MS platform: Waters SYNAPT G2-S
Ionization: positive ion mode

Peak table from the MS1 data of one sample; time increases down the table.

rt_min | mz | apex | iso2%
14.24 | 152.112 | 1.2e3 | -
14.24 | 733.563 | 1.1e3 | -
14.24 | 584.490 | 8.2e2 | -
14.24 | 670.583 | 5.3e2 | -
14.29 | 137.076 | 1.8e3 | -
14.29 | 666.663 | 1.3e3 | -
14.29 | 540.461 | 9.9e2 | -
14.29 | 191.124 | 8.3e2 | -
14.29 | 228.267 | 7.3e2 | -
14.29 | 123.061 | 6.8e2 | -
14.29 | 722.578 | 6.6e2 | -
14.29 | 215.099 | 6.4e2 | -
14.29 | 187.093 | 6.3e2 | -
14.29 | 200.087 | 5.9e2 | -
14.33 | 717.537 | 7.4e2 | -
14.33 | 565.329 | 7.2e2 | -
14.33 | 692.523 | 6.9e2 | -
14.33 | 485.312 | 6.6e2 | -
14.34 | 705.531 | 1.7e3 | -
14.34 | 719.547 | 1.4e3 | -
14.34 | 182.185 | 1.2e3 | -
14.34 | 435.376 | 9.8e2 | -
14.34 | 452.403 | 7.7e2 | -
14.34 | 734.565 | 6.6e2 | -
14.34 | 762.602 | 5.6e2 | -
14.36 | 391.347 | 2.2e3 | -
14.36 | 369.302 | 1.6e3 | -
14.36 | 473.315 | 1.3e3 | -
14.36 | 385.275 | 1.2e3 | -
14.36 | 347.320 | 8.9e2 | -
14.36 | 577.220 | 6.4e2 | -
14.36 | 429.304 | 5.7e2 | -
14.36 | 723.080 | 5.6e2 | -
14.36 | 195.119 | 5.5e2 | -
14.39 | 947.774 | 1.8e3 | 36
14.39 | 839.323 | 1.8e3 | -
14.39 | 677.499 | 1.5e3 | -
14.39 | 325.274 | 1.5e3 | -
14.39 | 216.833 | 7.1e2 | -
14.39 | 413.329 | 7.1e2 | -
